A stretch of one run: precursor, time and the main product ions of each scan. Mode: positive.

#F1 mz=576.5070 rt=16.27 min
149.1285; 227 / 163.1366; 206 / 175.1404; 206 / 245.1909; 425 / 263.1797; 670 / 264.1569; 351 / 313.2203; 704 / 314.2388; 415 / 319.1895; 1000 / 320.2192; 507

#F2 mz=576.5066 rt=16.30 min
149.1219; 226 / 163.1171; 247 / 245.1542; 351 / 263.1894; 715 / 264.1839; 273 / 313.2054; 793 / 314.2390; 337 / 319.2060; 1000 / 320.1959; 487 / 502.4333; 194

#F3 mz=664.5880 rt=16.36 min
280.0947; 58 / 327.2856; 66 / 351.0920; 46 / 353.2917; 72 / 407.5023; 63 / 552.3838; 312 / 607.2725; 380 / 608.2651; 1000

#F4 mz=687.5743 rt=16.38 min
333.3103; 304 / 337.3032; 210 / 340.3121; 224 / 342.1075; 197 / 429.9568; 272 / 431.0152; 1000 / 431.8236; 986 / 652.5353; 274 / 669.3444; 481 / 670.4357; 755

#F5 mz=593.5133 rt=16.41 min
239.1211; 71 / 245.2505; 121 / 257.2680; 91 / 263.2034; 193 / 311.1924; 129 / 313.1841; 892 / 337.2083; 688 / 339.3599; 125 / 501.4704; 153 / 575.4091; 1000

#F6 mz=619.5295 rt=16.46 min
509.3904; 64 / 527.4394; 412 / 545.4262; 285 / 583.4221; 56 / 601.4420; 1000

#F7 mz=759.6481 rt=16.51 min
184.0385; 1000 / 618.5833; 411 / 741.6304; 135

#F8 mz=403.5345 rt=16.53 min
133.1388; 148 / 249.0152; 289 / 255.1766; 169 / 277.1829; 217 / 283.1789; 179 / 291.3333; 1000 / 311.1862; 938 / 319.3919; 491 / 333.3343; 356 / 385.3723; 968

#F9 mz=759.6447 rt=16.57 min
184.0414; 1000 / 185.1395; 66 / 503.4299; 43 / 504.0506; 42 / 617.4234; 43 / 618.4630; 506 / 724.4974; 65 / 741.5941; 142 / 742.5187; 48

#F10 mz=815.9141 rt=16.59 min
184.1287; 1000 / 185.0830; 173 / 600.4913; 45 / 674.2550; 75 / 755.5841; 156 / 780.5085; 51 / 783.6116; 58 / 798.6294; 41

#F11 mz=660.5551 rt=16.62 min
269.2680; 48 / 287.1613; 172 / 295.3513; 55 / 313.1716; 476 / 339.2523; 769 / 361.2561; 147 / 387.1919; 65 / 625.4615; 203 / 643.3863; 1000

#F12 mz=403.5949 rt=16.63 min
121.1385; 150 / 148.8967; 165 / 247.1416; 205 / 277.2530; 278 / 291.2672; 325 / 305.2954; 313 / 319.2411; 280 / 329.3624; 637 / 347.2520; 457 / 385.3929; 1000

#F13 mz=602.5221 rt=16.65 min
263.2062; 663 / 265.1746; 857 / 319.2289; 915 / 320.2263; 535 / 339.2631; 689 / 340.2352; 488 / 527.4551; 476 / 528.4407; 1000 / 545.4505; 481 / 546.4821; 975

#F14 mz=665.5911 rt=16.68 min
321.3616; 229 / 339.2559; 887 / 341.2802; 161 / 353.2111; 633 / 383.0293; 331 / 409.2094; 696 / 602.5394; 405 / 608.2799; 158 / 609.2753; 582 / 648.3690; 1000

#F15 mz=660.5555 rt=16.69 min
269.2546; 52 / 287.2563; 95 / 295.3113; 69 / 313.1926; 796 / 339.2485; 705 / 361.3266; 95 / 387.2401; 91 / 625.4111; 286 / 643.4126; 1000

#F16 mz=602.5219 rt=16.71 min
263.1767; 677 / 264.2006; 413 / 265.2172; 804 / 319.2087; 1000 / 320.2011; 583 / 339.2675; 590 / 340.2506; 514 / 527.4577; 402 / 528.4606; 793 / 546.4146; 773

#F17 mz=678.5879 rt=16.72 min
157.1426; 96 / 251.2355; 86 / 337.0482; 128 / 356.2362; 93 / 379.4058; 101 / 383.2316; 101 / 545.4606; 126 / 558.5894; 57 / 660.7301; 305 / 661.5170; 1000

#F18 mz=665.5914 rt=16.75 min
228.2845; 160 / 313.1682; 126 / 326.8283; 152 / 327.3715; 150 / 339.4033; 78 / 353.0991; 1000 / 383.3356; 256 / 409.3105; 805 / 647.0887; 109 / 648.5021; 274

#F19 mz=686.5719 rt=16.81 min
339.2628; 93 / 340.9998; 320 / 341.9288; 139 / 342.9449; 269 / 355.0099; 148 / 357.0190; 149 / 428.9559; 481 / 429.9867; 399 / 430.9440; 1000 / 669.3896; 106

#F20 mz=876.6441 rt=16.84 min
547.9941; 172 / 548.8072; 149 / 550.3881; 410 / 566.2833; 176 / 568.3097; 144 / 576.8784; 269 / 577.4865; 874 / 579.4167; 179 / 603.4805; 1000 / 859.7123; 389

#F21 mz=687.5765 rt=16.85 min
340.9987; 141 / 341.9896; 275 / 342.9852; 177 / 343.9484; 213 / 355.9965; 146 / 357.0182; 190 / 428.9464; 251 / 429.9620; 558 / 430.9613; 745 / 431.9687; 1000

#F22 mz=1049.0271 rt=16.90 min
309.3278; 326 / 311.1022; 188 / 573.5443; 157 / 575.5333; 1000 / 715.0028; 144 / 821.1399; 153 / 911.8045; 207 / 1002.6833; 141 / 1014.8564; 139 / 1030.5380; 203

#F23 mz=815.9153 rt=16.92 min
184.0495; 1000 / 184.9937; 175 / 467.2133; 56 / 674.5712; 59 / 755.4810; 75 / 797.4479; 134

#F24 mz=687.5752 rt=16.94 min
341.1529; 302 / 342.0890; 325 / 342.9636; 231 / 344.0025; 171 / 357.0872; 178 / 429.0303; 240 / 429.9721; 665 / 430.9509; 986 / 431.9904; 1000 / 670.3497; 141

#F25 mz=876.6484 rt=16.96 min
548.4985; 425 / 550.4147; 966 / 576.5681; 450 / 577.5581; 1000 / 578.5583; 500 / 601.5561; 475 / 602.4905; 392 / 603.6104; 608 / 858.6337; 438 / 859.6755; 897

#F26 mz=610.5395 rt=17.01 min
263.1584; 59 / 313.2075; 1000 / 337.2261; 551 / 339.2452; 43 / 575.3970; 811 / 592.4253; 44 / 593.2860; 302

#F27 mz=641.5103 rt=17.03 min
303.1590; 291 / 305.2318; 58 / 313.2157; 63 / 337.2185; 231 / 339.2736; 250 / 341.2083; 54 / 359.1977; 1000 / 361.3040; 346 / 605.5200; 64 / 623.4523; 69

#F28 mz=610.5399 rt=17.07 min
263.1868; 70 / 313.2310; 1000 / 331.0902; 42 / 337.1856; 578 / 339.2053; 54 / 355.0154; 44 / 575.4243; 826 / 593.2783; 307

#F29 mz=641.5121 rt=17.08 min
303.1518; 192 / 305.2693; 43 / 337.2239; 164 / 339.2236; 185 / 341.1927; 52 / 359.1938; 1000 / 361.1908; 274 / 623.4113; 74

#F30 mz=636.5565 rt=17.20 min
337.2279; 272 / 339.2442; 264 / 601.4426; 1000 / 619.3749; 853

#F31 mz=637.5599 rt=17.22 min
310.3209; 46 / 337.1842; 155 / 338.2430; 173 / 339.2760; 135 / 340.2591; 221 / 602.4660; 1000 / 620.2098; 626 / 620.7296; 351

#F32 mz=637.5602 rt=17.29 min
310.2865; 262 / 337.3578; 177 / 339.3587; 99 / 340.3334; 243 / 359.2361; 76 / 375.0483; 84 / 415.2180; 74 / 602.5367; 1000 / 619.7665; 221 / 620.6530; 896

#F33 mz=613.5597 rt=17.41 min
267.0509; 259 / 282.2758; 336 / 340.3998; 325 / 356.1079; 1000 / 357.0191; 396 / 358.1310; 672 / 359.2731; 332 / 578.5795; 292 / 580.1948; 330 / 595.5071; 471

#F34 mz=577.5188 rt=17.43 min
135.1378; 135 / 149.1245; 100 / 151.1016; 77 / 165.1059; 80 / 239.0493; 220 / 247.1815; 289 / 265.1660; 1000 / 313.1964; 321 / 321.2364; 177 / 503.3533; 125

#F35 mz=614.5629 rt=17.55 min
313.3383; 253 / 314.2592; 685 / 315.2967; 198 / 340.3917; 445 / 341.3200; 768 / 453.4255; 571 / 579.1028; 648 / 579.6914; 1000 / 596.6436; 454 / 597.3976; 830

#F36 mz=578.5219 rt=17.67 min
135.1254; 150 / 149.1089; 136 / 239.1167; 262 / 247.1901; 283 / 265.1576; 1000 / 266.1977; 365 / 313.2169; 274 / 314.2547; 115 / 321.2567; 150 / 503.3942; 91

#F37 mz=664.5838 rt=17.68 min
192.9507; 58 / 289.1843; 80 / 339.1837; 69 / 362.0981; 81 / 552.3723; 105 / 608.2404; 709 / 629.3474; 1000 / 646.3204; 53 / 647.5550; 948

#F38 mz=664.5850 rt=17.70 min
341.3084; 82 / 342.1691; 105 / 608.1311; 180 / 608.7015; 41 / 629.5287; 575 / 647.4427; 1000

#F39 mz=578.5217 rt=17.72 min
135.0968; 122 / 149.1351; 109 / 239.0919; 293 / 247.2042; 276 / 248.1919; 96 / 265.1780; 1000 / 266.1884; 305 / 313.2324; 221 / 314.2163; 102 / 321.1909; 124

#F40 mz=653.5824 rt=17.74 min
269.1929; 159 / 313.2321; 239 / 355.2184; 658 / 356.3115; 836 / 367.2383; 531 / 379.1759; 833 / 380.2258; 1000 / 561.5773; 170 / 576.4128; 796 / 636.4073; 151

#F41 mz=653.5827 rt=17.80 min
297.3493; 176 / 313.2986; 234 / 341.3111; 228 / 355.1591; 856 / 356.2762; 835 / 367.3434; 821 / 379.2240; 960 / 380.2250; 1000 / 382.1292; 202 / 576.5527; 678

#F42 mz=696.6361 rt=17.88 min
262.0414; 93 / 423.2738; 143 / 577.4726; 291 / 661.6272; 165 / 679.5093; 1000

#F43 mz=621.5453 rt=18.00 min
265.2346; 69 / 339.3320; 304 / 511.4122; 73 / 529.3919; 570 / 547.5950; 232 / 603.4420; 1000

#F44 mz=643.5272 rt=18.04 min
303.2876; 95 / 305.2688; 168 / 339.2139; 461 / 341.2606; 103 / 359.1926; 554 / 361.1483; 1000 / 578.5298; 161 / 579.5728; 90 / 624.4192; 224 / 625.4478; 212

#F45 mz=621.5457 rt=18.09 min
247.2023; 87 / 265.2509; 43 / 337.2911; 50 / 339.2646; 379 / 341.3379; 73 / 511.4307; 42 / 529.5225; 367 / 547.4325; 158 / 585.5172; 51 / 603.5150; 1000

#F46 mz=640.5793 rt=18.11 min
337.2357; 134 / 338.2356; 140 / 339.2493; 486 / 340.2503; 588 / 341.2523; 300 / 342.2429; 287 / 604.4210; 1000 / 605.5106; 185 / 622.0927; 543 / 622.6375; 387

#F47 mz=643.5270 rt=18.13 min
303.2165; 171 / 305.1399; 154 / 337.2682; 135 / 339.2171; 493 / 341.3341; 143 / 359.1700; 636 / 361.1533; 1000 / 578.5008; 139 / 624.5669; 269 / 625.5736; 142

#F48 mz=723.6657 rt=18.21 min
423.2492; 776 / 424.3018; 765 / 425.2318; 304 / 426.4118; 332 / 449.3282; 414 / 450.3991; 321 / 603.4854; 483 / 604.5359; 1000 / 660.5576; 469 / 678.4959; 726

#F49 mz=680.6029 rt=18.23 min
383.2416; 95 / 463.3403; 116 / 519.5071; 104 / 583.5182; 100 / 596.5159; 87 / 661.6031; 58 / 662.5334; 1000

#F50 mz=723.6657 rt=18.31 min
423.2339; 741 / 424.2003; 606 / 425.2190; 703 / 426.4120; 466 / 449.3300; 502 / 450.3456; 777 / 575.4749; 461 / 604.5116; 1000 / 660.5401; 635 / 678.4581; 760

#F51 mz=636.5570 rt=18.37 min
337.2210; 259 / 339.3250; 334 / 601.4491; 982 / 618.4374; 110 / 619.4346; 1000

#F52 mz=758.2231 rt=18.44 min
248.8987; 48 / 265.0103; 63 / 266.9836; 45 / 280.9978; 1000 / 340.9682; 188 / 354.9875; 80 / 414.9496; 78 / 428.9695; 279 / 502.8650; 422 / 740.4681; 187

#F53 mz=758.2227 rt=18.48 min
248.9108; 46 / 265.0017; 56 / 280.9814; 1000 / 340.9808; 189 / 354.9823; 95 / 414.9421; 71 / 428.9251; 309 / 502.8363; 403 / 740.5008; 202

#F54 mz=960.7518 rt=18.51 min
529.5050; 283 / 575.4491; 441 / 601.6005; 849 / 872.5756; 349 / 889.6763; 295 / 891.6088; 577 / 908.7351; 313 / 909.4941; 1000 / 926.7922; 698 / 942.6943; 710

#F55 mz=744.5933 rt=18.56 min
447.3188; 123 / 449.3862; 204 / 471.3753; 95 / 487.3938; 168 / 597.5189; 200 / 599.3804; 99 / 603.3663; 152 / 709.4458; 107 / 726.5728; 96 / 727.4694; 1000

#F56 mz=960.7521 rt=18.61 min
531.4364; 183 / 575.4365; 462 / 599.4650; 249 / 601.4880; 1000 / 872.6084; 385 / 891.7650; 898 / 909.3942; 981 / 914.7302; 227 / 926.6151; 273 / 942.4238; 676

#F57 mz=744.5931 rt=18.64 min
447.3927; 195 / 449.3566; 191 / 471.3128; 123 / 487.4450; 129 / 571.4937; 135 / 573.3760; 397 / 597.4918; 171 / 603.4789; 267 / 709.5215; 188 / 727.4805; 1000

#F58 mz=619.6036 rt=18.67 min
263.2127; 47 / 264.2018; 93 / 265.2772; 89 / 509.4865; 47 / 527.4157; 284 / 545.4076; 289 / 583.4929; 46 / 600.5356; 54 / 601.4452; 1000

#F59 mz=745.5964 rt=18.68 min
197.1083; 146 / 447.3296; 117 / 449.3648; 116 / 489.2622; 335 / 573.4725; 300 / 574.3969; 474 / 598.3883; 195 / 604.6041; 117 / 727.6274; 320 / 728.4578; 1000

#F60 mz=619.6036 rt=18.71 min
263.3111; 94 / 264.3061; 125 / 341.3467; 44 / 363.3138; 60 / 509.4443; 86 / 527.4919; 351 / 545.5303; 253 / 600.5616; 67 / 601.4172; 1000

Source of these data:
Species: Mus musculus
Instrument: LTQ-FT Thermo Scientific
Study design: Lipid droplets were isolated from hepatocytes of mice that were fed normal chow, fasted, or fed a high-fat diet. Lipidomic profiles of triacylglycerols and phospholipids were compared to see how nutritional stress changes the lipid droplet lipidome.
Run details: treatment: fasted, normal chow diet; genotype: wild type; material: hepatocyte lipid droplets; method: phospholipid positive mode LC-MS, FT-ICR
Data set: MetaboLights MTBLS26 - GNPS Lipidomic analysis of lipid droplets from murine hepatocytes reveals distinct signatures for nutritional stress.
Tags: murine
